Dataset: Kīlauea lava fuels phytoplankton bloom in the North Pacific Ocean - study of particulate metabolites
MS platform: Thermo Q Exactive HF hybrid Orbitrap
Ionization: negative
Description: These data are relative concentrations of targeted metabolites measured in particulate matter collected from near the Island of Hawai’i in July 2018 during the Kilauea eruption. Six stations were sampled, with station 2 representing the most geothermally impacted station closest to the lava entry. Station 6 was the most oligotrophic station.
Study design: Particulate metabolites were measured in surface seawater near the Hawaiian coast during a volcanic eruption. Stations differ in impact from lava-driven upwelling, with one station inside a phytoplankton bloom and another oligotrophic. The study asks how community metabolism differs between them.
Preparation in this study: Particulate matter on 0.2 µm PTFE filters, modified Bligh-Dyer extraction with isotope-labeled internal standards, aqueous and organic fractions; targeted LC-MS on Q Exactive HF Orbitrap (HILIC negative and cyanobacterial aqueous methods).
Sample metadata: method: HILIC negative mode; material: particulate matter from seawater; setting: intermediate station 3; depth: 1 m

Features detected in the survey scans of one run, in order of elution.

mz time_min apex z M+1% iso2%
60.9750 5.38 1.0e5 - - -
313.9315 5.40 1.3e5 - - -
152.0379 5.40 1.3e5 - - -
251.0320 5.40 1.1e5 - - -
164.0348 5.42 5.2e4 - - -
61.0103 5.43 1.2e5 - - -
62.9843 5.43 9.8e4 - - -
161.9129 5.45 1.5e5 - - -
61.0094 5.45 1.3e5 - - -
60.9741 5.45 1.1e5 - - -
235.9538 5.46 2.8e5 - - -
257.9361 5.46 5.9e4 - - -
141.0006 5.48 1.5e5 - - -
61.0015 5.52 2.7e5 - - -
60.9567 5.54 2.1e5 - - -
136.0395 5.55 1.4e5 - - -
129.0912 5.55 7.3e4 - - -
61.0267 5.57 1.8e5 - - -
72.9919 5.57 1.6e5 - - -
428.8374 5.58 1.0e5 - - -
306.0585 5.60 1.1e5 - - -
256.0864 5.60 1.1e5 - - -
473.2838 5.60 9.6e4 - - -
60.9786 5.63 1.1e5 - - -
117.0183 5.63 8.2e4 - - -
134.0463 5.63 6.7e4 - - -
348.8698 5.65 5.6e4 - - -
61.1145 5.66 3.6e5 - - -
60.8706 5.66 3.5e5 - - -
118.9259 5.66 8.0e4 - - -
227.7907 5.66 7.3e4 - - -
124.9905 5.66 7.2e4 - - -
281.2490 5.66 6.2e4 - - -
239.1128 5.66 5.9e4 - - -
60.9791 5.68 9.5e4 - - -
61.0359 5.69 1.6e5 - - -
111.0190 5.71 3.7e5 - - -
61.0269 5.71 1.7e5 - - -
173.0452 5.71 5.3e4 - - -
256.2365 5.72 3.0e5 - - -
211.2824 5.72 7.2e4 - - -
137.9396 5.74 1.3e5 - - -
243.0623 5.74 1.2e5 - - -
137.0267 5.74 8.7e4 - - -
346.8723 5.74 8.3e4 - - -
229.1441 5.74 6.4e4 - - -
135.9442 5.76 2.4e5 - - -
157.0507 5.76 1.5e5 - - -
89.0233 5.76 1.3e5 - - -
265.1484 5.77 1.2e5 - - -
325.1849 5.77 8.8e4 - - -
222.9697 5.77 8.3e4 - - -
192.9110 5.77 7.4e4 - - -
181.0966 5.77 5.4e4 - - -
61.0170 5.79 3.1e5 - - -
251.0788 5.79 2.8e5 - - -
214.0813 5.79 2.6e5 - - -
390.1760 5.79 2.5e5 - - -
178.0806 5.79 1.8e5 - - -
243.1604 5.79 6.5e4 - - -
279.0393 5.80 8.9e4 - - -
117.9277 5.82 3.1e5 - - -
328.0173 5.82 7.3e4 - - -
83.0239 5.84 3.8e5 - - -
233.1547 5.84 8.1e4 - - -
281.2491 5.84 6.7e4 - - -
239.1132 5.84 6.4e4 - - -
112.9982 5.84 6.2e4 - - -
135.0967 5.85 2.8e5 - - -
109.0397 5.85 2.4e5 - - -
240.8709 5.85 7.7e4 - - -
98.0236 5.85 7.6e4 - - -
86.0236 5.85 7.6e4 - - -
194.9396 5.87 2.2e5 - - -
206.1630 5.88 5.7e4 - - -
180.0935 5.90 3.5e5 - - -
214.0798 5.90 3.2e5 - - -
96.9837 5.90 1.3e5 - - -
61.0271 5.93 2.0e5 - - -
311.1693 5.95 9.3e4 - - -
140.0707 5.95 6.2e4 - - -
61.1145 5.96 3.9e5 - - -
313.9315 5.96 8.0e4 - - -
195.9055 5.98 2.5e5 - - -
220.9980 5.98 1.4e5 - - -
426.8389 5.98 8.2e4 - - -
96.9764 6.01 3.5e5 - - -
473.2835 6.01 1.1e5 - - -
328.0175 6.04 5.2e4 - - -
211.2822 6.06 7.4e4 - - -
227.7917 6.07 1.3e5 - - -
118.9259 6.07 1.0e5 - - -
149.0761 6.07 8.1e4 - - -
210.9318 6.07 6.5e4 - - -
336.3279 6.09 1.9e5 - - -
338.9101 6.09 8.7e4 - - -
281.2491 6.09 7.7e4 - - -
152.0346 6.10 9.3e4 - - -
212.8719 6.10 7.6e4 - - -
250.1449 6.10 6.0e4 - - -
60.8698 6.12 3.7e5 - - -
61.0361 6.12 1.2e5 - - -
60.9744 6.12 1.1e5 - - -
61.0169 6.13 3.1e5 - - -
214.0814 6.13 2.2e5 - - -
184.0070 6.13 9.1e4 - - -
164.0710 6.16 2.5e5 - - -
60.9476 6.18 1.5e5 - - -
325.1851 6.18 1.1e5 - - -
310.9026 6.21 1.3e5 - - -
196.9031 6.21 1.0e5 - - -
129.0912 6.21 8.5e4 - - -
117.0183 6.21 8.4e4 - - -
61.0270 6.23 2.0e5 - - -
199.1699 6.23 1.4e5 - - -
84.0079 6.23 1.3e5 - - -
146.0239 6.23 7.7e4 - - -
261.1095 6.24 1.1e5 - - -
238.1087 6.26 1.2e5 - - -
215.0921 6.26 8.3e4 - - -
137.0268 6.26 7.7e4 - - -
227.7933 6.27 1.4e5 - - -
82.9530 6.27 1.3e5 - - -
226.1084 6.27 9.4e4 - - -
250.1454 6.29 7.0e4 - - -
240.1437 6.29 5.7e4 - - -
411.0903 6.31 1.4e5 - - -
355.0985 6.31 1.1e5 - - -
206.1629 6.32 6.6e4 - - -
61.0270 6.34 1.8e5 - - -
60.9667 6.35 2.1e5 - - -
99.9247 6.35 1.5e5 - - -
60.9672 6.37 2.8e5 - - -
338.9099 6.37 8.0e4 - - -
426.8397 6.37 7.4e4 - - -
233.1545 6.37 6.3e4 - - -
188.0111 6.38 1.3e5 - - -
268.9465 6.40 2.0e5 - - -
239.1129 6.41 5.5e4 - - -
306.0692 6.43 2.3e5 - - -
141.0006 6.43 1.6e5 - - -
377.0312 6.45 9.0e4 - - -
215.0923 6.45 7.3e4 - - -
272.8837 6.46 1.8e5 - - -
92.0243 6.46 1.5e5 - - -
60.9475 6.48 1.9e5 - - -
101.0233 6.48 7.1e4 - - -
148.1124 6.48 5.4e4 - - -
135.0304 6.49 3.6e5 - - -
214.0808 6.49 2.5e5 - - -
61.0090 6.49 1.2e5 - - -
192.9110 6.49 1.1e5 - - -
107.0352 6.51 1.6e5 - - -
109.0397 6.51 1.4e5 - - -
208.9343 6.51 1.3e5 - - -
61.0048 6.51 1.3e5 - - -
311.1693 6.52 9.6e4 - - -
164.0347 6.54 1.3e5 - - -
211.2823 6.55 8.0e4 - - -
362.0023 6.55 6.9e4 - - -
60.9673 6.57 2.7e5 - - -
60.9568 6.57 2.1e5 - - -
140.0708 6.57 9.0e4 - - -
355.0980 6.60 7.3e4 - - -
226.0833 6.63 1.9e5 - - -
311.1692 6.63 8.7e4 - - -
95.9831 6.65 2.2e5 - - -
98.0236 6.66 7.9e4 - - -
237.8715 6.66 5.8e4 - - -
61.0270 6.68 2.1e5 - - -
152.0345 6.69 8.1e4 - - -
343.0642 6.69 6.6e4 - - -
206.1629 6.69 5.7e4 - - -
79.9562 6.71 3.3e5 - - -
88.0029 6.71 8.3e4 - - -
238.8699 6.72 7.9e4 - - -
140.0707 6.72 7.3e4 - - -
222.9696 6.72 5.5e4 - - -
61.1145 6.74 4.0e5 - - -
137.9396 6.74 1.2e5 - - -
355.0983 6.74 8.0e4 - - -
212.8721 6.74 7.0e4 - - -
106.0400 6.75 3.9e5 - - -
348.8702 6.75 1.2e5 - - -
60.9742 6.75 1.0e5 - - -
426.8386 6.75 7.8e4 - - -
240.1437 6.75 6.7e4 - - -
234.8720 6.78 7.1e4 - - -
61.0358 6.81 1.7e5 - - -
473.2830 6.81 7.8e4 - - -
101.0233 6.83 9.5e4 - - -
428.8369 6.86 7.7e4 - - -
196.9031 6.88 6.6e4 - - -
284.1339 6.88 5.1e4 - - -
211.2823 6.89 7.3e4 - - -
140.9855 6.91 3.5e5 - - -
261.1093 6.91 1.3e5 - - -
61.0269 6.92 1.8e5 - - -
61.0017 6.94 3.1e5 - - -
169.0170 6.94 1.2e5 - - -
362.0020 6.94 8.6e4 - - -
109.0397 6.95 3.1e5 - - -
132.0557 6.95 2.5e5 - - -
283.1303 6.97 3.5e5 - - -
96.9765 6.97 3.0e5 - - -
212.8721 6.97 6.9e4 - - -
60.9738 7.00 1.1e5 - - -
226.1085 7.00 8.6e4 - - -
273.0767 7.02 6.1e4 - - -
214.0813 7.03 2.4e5 - - -
83.0239 7.03 2.3e5 - - -
157.0504 7.03 5.8e4 - - -
96.9590 7.05 2.3e5 - - -
366.0358 7.05 1.8e5 - - -
60.9669 7.05 1.7e5 - - -
377.1429 7.05 1.7e5 - - -
150.9373 7.05 6.1e4 - - -
61.0032 7.06 1.4e5 - - -
338.9101 7.06 8.7e4 - - -
206.0465 7.08 1.5e5 - - -
280.2648 7.08 6.6e4 - - -
61.0271 7.11 1.9e5 - - -
238.8701 7.11 9.0e4 - - -
130.0864 7.13 3.2e5 - - -
152.0345 7.13 1.0e5 - - -
473.2835 7.13 9.7e4 - - -
355.0984 7.13 9.4e4 - - -
227.7918 7.14 1.5e5 - - -
325.1850 7.14 9.1e4 - - -
136.9359 7.14 8.2e4 - - -
206.1631 7.14 6.3e4 - - -
100.9845 7.14 5.0e4 - - -
60.9670 7.16 2.0e5 - - -
292.8920 7.16 2.0e5 - - -
61.0358 7.16 1.6e5 - - -
156.9432 7.16 1.5e5 - - -
60.9774 7.16 8.1e4 - - -
265.1484 7.16 7.7e4 - - -
129.0912 7.16 7.6e4 - - -
124.9905 7.16 6.1e4 - - -
212.0189 7.16 6.1e4 - - -
98.0237 7.17 9.9e4 - - -
210.9314 7.17 6.0e4 - - -
232.9248 7.19 3.6e5 - - -
78.9657 7.19 1.4e5 - - -
152.0015 7.19 1.2e5 - - -
137.0267 7.19 8.0e4 - - -
212.8719 7.19 6.0e4 - - -
165.0399 7.20 9.5e4 - - -
88.0029 7.20 8.9e4 - - -
234.8723 7.20 7.1e4 - - -
242.8732 7.20 6.2e4 - - -
150.9374 7.20 5.8e4 - - -
130.0864 7.23 2.2e5 - - -
180.0522 7.23 1.4e5 - - -
426.8396 7.23 6.4e4 - - -
196.9029 7.23 5.9e4 - - -
229.1445 7.25 1.5e5 - - -
428.8375 7.25 9.2e4 - - -
107.0352 7.28 3.7e5 - - -
238.1087 7.28 9.1e4 - - -
167.0534 7.28 7.0e4 - - -
61.0169 7.32 2.8e5 - - -
164.0347 7.32 2.4e5 - - -
260.1298 7.32 7.2e4 - - -
60.9568 7.34 2.0e5 - - -
170.0817 7.36 9.4e4 - - -
83.0239 7.37 2.6e5 - - -
109.0396 7.37 2.1e5 - - -
295.1192 7.37 1.1e5 - - -
244.1305 7.37 7.6e4 - - -
61.0269 7.38 2.0e5 - - -
299.1252 7.38 1.5e5 - - -
61.0096 7.38 1.2e5 - - -
154.0866 7.38 7.9e4 - - -
120.0445 7.38 7.5e4 - - -
343.0641 7.40 1.5e5 - - -
61.0031 7.40 1.4e5 - - -
215.1286 7.41 1.6e5 - - -
310.1301 7.41 8.5e4 - - -
118.0499 7.41 7.1e4 - - -
211.2827 7.41 6.7e4 - - -
242.1036 7.41 6.6e4 - - -
159.0659 7.41 4.8e4 - - -
132.8670 7.45 7.6e4 - - -
195.0820 7.46 8.4e4 - - -
100.9846 7.46 5.4e4 - - -
178.0716 7.49 3.4e5 - - -
135.0290 7.49 1.7e5 - - -
161.0449 7.49 1.4e5 - - -
61.0362 7.49 1.2e5 - - -
215.0922 7.49 1.2e5 - - -
238.1086 7.49 8.5e4 - - -
189.0765 7.49 5.1e4 - - -
173.0925 7.49 4.5e4 - - -
123.9011 7.51 3.6e5 - - -
131.0834 7.52 3.1e5 - - -
160.0608 7.52 1.7e5 - - -
156.0659 7.52 8.1e4 - - -
168.0495 7.54 2.5e5 - - -
256.0863 7.54 1.9e5 - - -
148.1124 7.54 5.7e4 - - -
159.0769 7.55 1.8e5 - - -
109.0397 7.55 1.1e5 - - -
165.0398 7.55 9.1e4 - - -
188.0923 7.55 9.1e4 - - -
134.9722 7.55 7.3e4 - - -
143.9149 7.55 7.3e4 - - -
88.0029 7.55 5.3e4 - - -
126.9953 7.57 2.6e5 - - -
127.8963 7.57 5.2e4 - - -
102.0550 7.58 1.4e5 - - -
214.8328 7.60 6.8e4 - - -
61.9981 7.61 1.3e5 - - -
148.0431 7.61 6.2e4 - - -
214.0800 7.63 2.7e5 - - -
266.0899 7.63 1.7e5 - - -
115.0391 7.63 8.2e4 - - -
298.9570 7.64 3.9e5 - - -
128.9929 7.64 1.4e5 - - -
237.8713 7.64 8.7e4 - - -
235.9536 7.64 7.9e4 - - -
328.9060 7.66 8.8e4 - - -
95.9831 7.67 2.7e5 - - -
336.0799 7.67 2.5e5 - - -
125.9899 7.67 1.4e5 - - -
338.9104 7.67 7.0e4 - - -
199.1699 7.67 6.2e4 - - -
60.9475 7.69 2.3e5 - - -
272.9726 7.69 1.1e5 - - -
61.0359 7.71 2.2e5 - - -
61.0270 7.72 2.3e5 - - -
122.9748 7.72 8.8e4 - - -
302.0010 7.74 1.8e5 - - -
151.0618 7.75 2.7e5 - - -
208.9343 7.75 1.3e5 - - -
339.1238 7.75 8.7e4 - - -
325.0284 7.77 1.1e5 - - -
366.0358 7.78 1.1e5 - - -
117.0183 7.78 1.0e5 - - -
171.1384 7.78 8.9e4 - - -
165.0187 7.78 6.3e4 - - -
195.9054 7.83 1.9e5 - - -
77.9684 7.83 1.6e5 - - -
235.1214 7.83 8.0e4 - - -
240.0225 7.83 7.7e4 - - -
267.0740 7.85 2.6e5 - - -
336.3276 7.85 8.4e4 - - -
127.8963 7.85 6.0e4 - - -
123.9011 7.86 3.7e5 - - -
562.8748 7.86 1.4e5 - - -
140.0708 7.86 1.2e5 - - -
350.1051 7.86 9.9e4 - - -
426.8393 7.86 8.4e4 - - -
109.0050 7.89 3.4e5 - - -
105.9349 7.89 1.9e5 - - -
272.8837 7.89 1.2e5 - - -
60.8703 7.91 3.5e5 - - -
60.9744 7.91 1.3e5 - - -
84.0079 7.91 9.6e4 - - -
211.2823 7.91 5.7e4 - - -
214.0816 7.92 2.9e5 - - -
60.9663 7.92 2.7e5 - - -
312.9823 7.92 1.3e5 - - -
227.2016 7.94 8.8e4 - - -
60.9672 7.95 2.4e5 - - -
199.1699 7.95 1.0e5 - - -
96.9764 7.97 3.8e5 - - -
228.0701 7.97 8.5e4 - - -
161.0448 7.98 3.4e5 - - -
60.9795 7.98 1.3e5 - - -
107.9331 7.98 1.1e5 - - -
154.0866 7.98 8.4e4 - - -
129.0912 7.98 6.3e4 - - -
227.7932 8.00 1.5e5 - - -
328.9063 8.00 9.7e4 - - -
355.0984 8.00 6.8e4 - - -
122.9748 8.00 6.0e4 - - -
60.9568 8.02 2.5e5 - - -
136.0395 8.02 1.6e5 - - -
155.0012 8.02 1.5e5 - - -
203.0824 8.05 2.1e5 - - -
242.1035 8.05 1.1e5 - - -
184.0069 8.05 6.8e4 - - -
60.9568 8.06 2.2e5 - - -
336.3277 8.06 7.3e4 - - -
60.9733 8.08 1.0e5 - - -
136.9358 8.09 9.7e4 - - -
206.1013 8.09 7.8e4 - - -
61.0269 8.11 2.0e5 - - -
376.9346 8.12 1.5e5 - - -
150.9374 8.12 1.4e5 - - -
240.0224 8.15 8.5e4 - - -
345.1310 8.17 3.3e5 - - -
116.9334 8.17 2.6e5 - - -
227.7894 8.17 1.4e5 - - -
305.9947 8.17 7.7e4 - - -
192.9110 8.17 7.4e4 - - -
240.8709 8.18 1.2e5 - - -
232.9247 8.21 3.3e5 - - -
